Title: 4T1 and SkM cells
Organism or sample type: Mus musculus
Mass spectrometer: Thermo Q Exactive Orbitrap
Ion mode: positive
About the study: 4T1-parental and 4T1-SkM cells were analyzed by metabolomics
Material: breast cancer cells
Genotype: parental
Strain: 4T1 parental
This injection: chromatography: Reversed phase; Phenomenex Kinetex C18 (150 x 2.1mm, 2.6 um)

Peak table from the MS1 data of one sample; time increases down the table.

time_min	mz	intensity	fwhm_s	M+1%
0.90	121.040	1.6e5	1	-
0.90	115.028	1.4e5	2	-
0.90	252.144	1.3e5	1	-
0.90	143.082	1.3e5	2	-
0.90	152.071	1.3e5	1	-
0.90	164.092	1.3e5	1	-
0.90	119.035	1.2e5	1	-
0.90	129.052	1.1e5	1	-
0.90	135.003	1.1e5	9	-
0.90	210.135	1.1e5	1	-
0.90	176.128	9.9e4	1	-
0.90	89.060	8.4e4	69	-
0.90	184.058	8.0e4	1	-
0.90	162.076	7.9e4	1	-
0.90	124.039	7.8e4	13	-
0.90	255.231	7.7e4	62	-
0.90	219.134	7.5e4	2	-
0.90	126.536	7.4e4	4	-
0.90	148.097	7.2e4	2	-
0.90	166.053	6.4e4	1	-
0.90	148.043	6.1e4	2	-
0.90	87.080	6.0e4	25	-
0.90	143.070	6.0e4	63	-
0.90	166.107	5.6e4	2	-
0.90	108.536	5.1e4	4	-
0.90	72.044	4.9e4	2	-
0.90	173.117	4.6e4	61	-
0.90	172.133	3.9e4	2	-
0.90	116.107	3.9e4	50	-
0.90	82.065	3.3e4	22	-
0.90	173.092	2.8e4	3	-
0.90	127.112	2.6e4	57	-
0.90	136.062	2.5e5	2	-
0.90	100.033	1.7e5	7	-
0.90	73.065	1.4e5	15	-
0.90	99.044	7.9e4	65	-
0.90	131.930	5.6e4	24	-
0.90	97.028	4.4e4	5	-
0.90	101.096	4.2e4	53	-
0.90	96.044	3.8e4	62	-
0.90	139.963	2.8e4	22	-
0.90	271.226	2.4e4	52	-
0.91	141.959	3.6e5	52	-
0.91	147.044	2.8e5	2	-
0.91	119.049	2.7e5	2	-
0.91	204.063	2.3e5	1	-
0.91	114.055	9.8e4	10	-
0.91	132.066	9.5e4	2	-
0.91	110.522	9.1e4	3	-
0.91	99.014	6.1e4	2	-
0.91	121.065	4.9e4	1	-
0.91	114.971	3.7e4	40	-
0.91	128.019	3.3e4	50	-
0.92	102.970	1.7e5	52	-
0.92	118.123	1.2e5	1	-
0.92	226.045	1.1e5	1	-
0.92	82.022	4.5e4	11	-
0.92	138.907	3.8e4	3	-
0.92	187.000	3.5e4	15	-
0.92	105.042	2.8e4	3	-
0.92	164.930	2.6e5	3	-
0.92	164.057	1.0e5	1	-
0.92	189.073	6.4e4	2	-
0.92	171.063	3.9e4	6	-
0.92	222.888	3.5e4	2	-
0.92	83.022	3.1e4	46	-
0.92	226.951	2.3e4	3	-
0.92	251.888	2.0e4	2	-
0.92	128.042	2.0e4	3	-
0.93	126.989	5.1e4	4	-
0.93	235.916	4.3e4	4	-
0.93	89.071	3.4e4	57	-
0.94	110.522	1.2e5	1	-
0.94	119.001	6.6e4	28	-
0.94	450.018	5.1e4	10	-
0.94	219.987	2.8e4	17	-
0.94	297.916	2.5e4	3	-
0.94	135.117	2.1e4	8	-
0.94	145.086	1.8e4	9	-
0.94	306.081	3.7e5	2	-
0.94	159.969	2.5e5	53	-
0.94	120.024	1.0e5	11	-
0.94	241.973	2.9e4	13	-
0.94	131.070	2.9e4	53	-
0.94	222.929	2.2e4	10	-
0.94	93.070	1.6e4	2	-
0.95	140.082	2.4e4	38	-
0.95	176.992	2.4e4	1	-
0.95	112.076	1.8e4	2	-
0.95	138.043	2.3e5	2	-
0.95	537.168	2.1e5	1	-
0.95	559.150	1.7e5	1	-
0.95	314.145	1.6e5	1	-
0.95	353.040	1.1e5	1	-
0.95	307.044	1.0e5	2	-
0.95	257.045	8.6e4	1	-
0.95	394.067	7.1e4	1	-
0.95	313.051	7.0e4	1	-
0.95	270.084	6.7e4	1	-
0.95	163.026	6.3e4	1	-
0.95	195.048	5.5e4	1	-
0.95	429.040	2.4e4	11	-
0.95	149.060	2.0e4	3	-
0.95	392.287	1.6e4	4	-
0.96	174.534	1.9e5	2	18
0.96	123.049	1.6e5	11	-
0.96	189.123	3.9e4	1	-
0.96	111.092	2.1e4	3	-
0.96	136.112	1.8e4	9	-
0.97	223.165	2.0e5	2	-
0.97	160.097	1.8e5	2	-
0.97	198.007	1.3e5	1	-
0.97	162.998	1.2e5	47	-
0.97	99.014	7.2e4	3	-
0.97	129.026	5.1e4	1	-
0.97	216.063	5.0e4	1	-
0.97	239.033	4.6e4	1	-
0.97	88.525	3.6e4	11	-
0.97	213.978	3.0e4	6	-
0.97	101.023	2.5e4	1	-
0.97	252.144	9.6e4	2	-
0.97	265.175	3.4e4	3	-
0.97	83.536	2.3e4	5	-
0.98	69.070	6.5e4	3	-
0.98	73.028	4.0e4	4	-
0.98	130.123	2.0e4	4	-
0.98	222.888	1.7e4	3	-
0.98	89.035	1.7e4	4	-
0.98	160.133	1.2e5	2	-
0.98	240.924	2.7e4	4	-
1.00	99.014	6.9e4	2	-
1.00	194.118	3.6e4	4	-
1.00	297.916	2.6e4	8	-
1.00	104.009	1.6e4	4	-
1.00	161.970	1.5e4	2	-
1.00	90.020	2.3e4	3	-
1.00	141.055	1.6e4	2	-
1.00	225.184	1.5e4	3	-
1.01	87.092	7.5e4	21	-
1.01	98.071	3.4e4	51	-
1.01	117.102	2.1e4	24	-
1.01	104.532	1.9e4	2	-
1.01	128.118	1.9e4	5	-
1.02	87.004	2.0e4	4	-
1.02	190.971	1.6e4	3	-
1.02	252.144	1.9e5	2	-
1.02	228.084	1.0e5	1	-
1.02	126.055	4.9e4	35	-
1.02	261.490	2.8e4	15	-
1.02	100.030	2.5e4	3	-
1.02	107.085	1.9e4	4	-
1.03	274.125	1.8e5	1	-
1.03	185.023	1.6e5	42	-
1.03	336.948	1.6e5	1	24
1.03	428.036	1.6e5	26	-
1.03	337.199	1.4e5	1	-
1.03	323.069	1.2e5	1	-
1.03	176.066	1.1e5	1	-
1.03	188.092	8.5e4	1	-
1.03	328.150	7.9e4	2	-
1.03	206.102	7.1e4	1	-
1.03	115.075	6.8e4	68	-
1.03	133.099	6.8e4	2	-
1.03	448.928	6.6e4	1	-
1.03	174.995	6.2e4	8	-
1.03	158.981	5.9e4	29	-
1.03	91.524	4.7e4	39	-
1.03	138.995	4.5e4	53	-
1.03	113.035	4.2e4	9	-
1.03	199.169	3.8e4	47	-
1.03	224.011	3.6e4	31	-
1.03	181.122	3.5e4	47	-
1.03	129.054	3.1e4	2	-
1.03	204.087	3.0e4	4	-
1.03	176.992	2.9e4	7	-
1.03	210.933	2.9e4	10	-
1.03	151.112	2.4e4	9	-
1.03	100.529	2.3e4	2	-
1.03	209.154	1.8e4	4	-
1.03	342.166	1.7e4	6	-
1.03	214.942	1.7e4	3	-
1.03	146.053	1.6e4	3	-
1.03	115.086	1.6e4	4	-
1.03	74.060	3.5e5	7	-
1.03	181.026	2.1e5	2	-
1.03	226.084	1.7e5	2	-
1.03	203.008	9.4e4	2	-
1.03	198.052	7.1e4	1	-
1.03	245.099	5.9e4	1	-
1.03	291.191	3.1e4	1	-
1.03	351.041	2.9e4	2	-
1.03	96.961	2.1e4	37	-
1.03	72.937	1.9e4	10	-
1.03	151.022	1.6e4	3	-
1.05	103.532	1.8e4	4	-
1.06	124.039	6.3e4	2	-
1.06	129.979	5.6e4	49	-
1.06	152.071	4.6e4	2	-
1.06	203.139	3.8e4	1	-
1.06	168.990	3.8e4	14	-
1.06	299.149	2.3e4	8	-
1.06	91.504	2.2e4	8	-
1.06	133.927	1.3e4	3	-
1.06	171.006	8.6e4	55	-
1.06	213.983	8.1e4	27	-
1.06	249.144	5.3e4	3	-
1.06	126.990	5.1e4	5	-
1.06	506.562	4.6e4	2	-
1.06	157.122	3.2e4	54	-
1.06	138.495	3.1e4	23	-
1.06	170.958	2.9e4	18	-
1.06	197.117	1.8e4	6	-
1.06	209.043	1.7e4	3	-
1.06	284.266	1.4e4	2	-
1.06	170.117	1.4e4	2	-
1.07	137.987	1.7e5	54	-
1.07	105.042	2.1e4	6	-
1.07	144.992	1.6e4	5	-
1.08	127.087	2.0e4	41	-
1.08	184.485	2.0e4	15	-
1.08	110.522	2.1e5	14	-
1.08	187.057	8.7e4	2	-
1.08	109.101	5.1e4	62	-
1.08	165.076	3.3e4	2	-
1.08	129.053	2.3e4	5	-
1.08	172.097	2.2e4	13	-
1.08	113.023	1.8e4	21	-
1.08	161.970	1.7e4	3	-
1.08	188.128	1.4e4	5	-
1.09	151.096	2.9e5	2	-
1.09	192.123	1.1e5	2	-
1.09	168.123	9.0e4	2	-
1.09	214.105	8.5e4	2	-
1.09	196.154	8.5e4	2	-
1.09	235.169	2.3e4	41	-
1.10	208.118	8.5e4	2	-
1.10	230.100	7.1e4	2	-
1.10	204.123	4.5e4	2	-
1.10	174.112	2.8e4	9	-
1.10	173.030	1.8e5	54	-
1.10	114.066	1.3e5	72	-
1.10	82.022	6.5e4	8	-
1.10	269.113	5.7e4	2	-
1.10	158.081	4.2e4	63	-
1.10	170.985	3.6e4	45	-
1.10	148.097	3.6e4	3	-
1.10	155.991	3.6e4	27	-
1.10	310.176	3.4e4	6	-
1.10	152.947	3.2e4	43	-
1.10	164.067	2.5e4	20	-
1.10	135.117	1.9e4	13	-
1.11	232.980	9.2e4	2	-
1.11	168.131	7.0e4	2	-
1.11	129.054	2.0e4	6	-
1.11	116.053	9.2e4	2	-
1.11	201.148	2.1e4	42	-
1.11	96.526	2.0e4	11	-
1.11	392.287	2.0e4	39	-
1.11	111.092	1.8e4	7	-
1.11	118.065	1.6e4	3	-
1.12	189.123	1.1e5	1	-
1.12	99.014	1.0e5	6	-
1.12	148.977	8.9e4	55	-
1.12	183.149	2.8e4	2	-
1.13	82.537	1.5e5	48	-
1.13	280.162	7.0e4	3	-
1.13	223.169	1.9e4	8	-
1.13	193.131	1.6e4	5	-
1.13	337.081	1.5e5	2	-
1.13	307.083	1.3e5	2	-
1.13	296.170	4.6e4	2	-
1.14	87.044	9.7e4	5	-
1.14	215.983	1.7e4	5	-
1.14	163.075	1.6e4	8	-
1.15	200.089	1.9e5	2	-
1.15	126.990	6.0e4	34	-
1.15	155.974	3.0e4	50	-
1.15	68.993	2.7e4	28	-
1.15	112.520	2.2e4	22	-
1.15	170.117	2.0e4	8	-
1.15	104.008	1.8e4	6	-
1.15	143.040	2.1e5	43	-
1.15	178.107	9.5e4	2	-
1.15	181.028	3.2e4	33	-
1.15	97.968	1.5e4	3	-
1.16	102.533	1.7e5	50	-
1.16	141.055	2.1e4	5	-
1.16	176.992	2.0e4	9	-
1.16	116.524	1.8e4	5	-
1.16	130.522	1.8e4	5	-
1.16	109.065	1.8e4	4	-
1.16	209.042	1.8e4	2	-
1.16	146.053	1.7e4	8	-
1.16	199.029	1.7e4	12	-
1.17	130.966	6.5e4	53	-
1.17	111.968	5.2e4	49	-
1.17	210.933	1.6e4	3	-
1.17	209.946	1.6e4	2	-
1.17	128.951	1.9e5	50	-
1.17	151.035	1.4e5	48	-
1.17	123.040	1.1e5	54	-
1.17	158.003	9.2e4	53	-
1.17	208.191	8.7e4	54	-
1.17	198.010	8.7e4	22	-
1.17	180.990	8.3e4	45	-
1.17	193.974	7.9e4	4	-
1.17	99.014	7.6e4	3	-
1.17	130.008	6.5e4	49	-
1.17	220.934	5.9e4	8	-
1.17	253.118	5.6e4	2	-
1.17	103.037	4.6e4	45	-
1.17	109.042	4.2e4	45	-
1.17	200.007	3.3e4	27	-
1.17	296.970	2.8e4	9	-
1.17	153.033	2.5e4	37	-
1.17	105.042	2.1e4	3	-
1.17	215.979	1.9e4	6	-
1.17	286.941	1.9e4	5	-
1.17	241.973	1.8e4	3	-
1.17	117.055	1.7e4	8	-
1.17	176.953	1.6e4	11	-
1.17	133.101	1.6e4	5	-
1.17	103.034	1.6e4	10	-
1.17	288.921	1.6e4	2	-
1.17	201.991	1.6e4	3	-
1.17	128.082	1.6e4	4	-
1.17	169.997	1.5e4	6	-
1.17	113.107	1.4e4	8	-
1.18	190.993	1.1e5	52	-
1.18	168.961	2.3e4	10	-
1.18	90.008	2.0e4	3	-
1.18	200.991	1.9e4	6	-
1.18	97.065	1.8e4	8	-
1.18	164.994	1.6e4	8	-
1.18	114.558	1.6e4	3	-
1.18	123.550	1.4e4	4	-
1.19	85.076	2.6e5	41	-
1.19	87.055	3.6e4	50	-
1.19	176.092	3.3e4	2	-
1.19	125.038	1.7e4	5	-
1.19	225.185	1.6e4	7	-
1.19	166.097	1.4e4	2	-
1.20	110.522	1.8e5	4	-
1.20	99.014	9.7e4	6	-
1.20	299.149	2.4e4	32	-
1.20	119.014	1.9e4	3	-
1.20	190.144	1.5e5	2	-
1.20	114.964	2.3e4	45	-
1.21	199.996	2.3e4	39	-
1.22	150.014	1.6e5	54	-
1.22	113.035	4.8e4	5	-
1.22	153.998	3.8e4	48	-
1.22	83.517	3.2e4	44	-
1.22	136.112	2.2e4	8	-
1.22	128.042	1.9e4	12	-
1.22	171.185	1.9e4	28	-
1.22	191.001	1.7e4	2	-
1.22	187.096	1.6e4	6	-
1.22	261.490	1.5e4	3	-
1.22	193.028	1.4e4	3	-
1.22	141.978	4.0e4	24	-
1.22	139.112	2.9e4	44	-
1.22	184.961	1.6e4	5	-
1.23	343.865	2.1e4	2	-
1.23	177.007	1.7e4	18	-
1.23	93.057	1.3e4	3	-
1.24	282.191	2.3e4	2	-
1.25	115.087	1.7e4	9	-
1.25	244.115	2.1e5	2	-
1.25	160.097	1.9e5	2	-
1.25	247.128	1.4e5	2	-
1.25	282.119	4.4e4	2	-
1.25	100.050	4.2e4	59	-
1.25	128.107	3.9e4	6	-
1.25	103.532	2.6e4	8	-
1.25	219.987	2.2e4	7	-
1.25	81.045	1.9e4	8	-
1.25	217.105	1.7e4	9	-
1.25	169.017	1.5e4	4	-
1.25	192.976	1.4e4	3	-
1.26	110.522	1.6e5	3	-
1.26	164.136	8.1e4	69	-
1.26	82.022	7.5e4	41	-
1.26	77.999	4.5e4	30	-
1.26	169.122	3.9e4	61	-
1.26	104.532	2.9e4	38	-
1.26	114.026	2.9e4	16	-
1.26	136.022	2.6e4	48	-
1.26	245.099	2.5e4	3	-
1.26	171.138	2.5e4	46	-
1.26	197.117	2.2e4	32	-
1.26	129.054	2.1e4	5	-
1.26	152.016	1.6e4	3	-
1.27	113.035	3.7e4	7	-
1.27	267.134	1.8e4	2	-
1.28	196.028	2.2e4	2	-
1.29	94.547	2.9e4	41	-
1.29	106.023	2.2e4	8	-
1.29	140.071	1.3e4	3	-
1.29	300.676	6.0e4	2	-
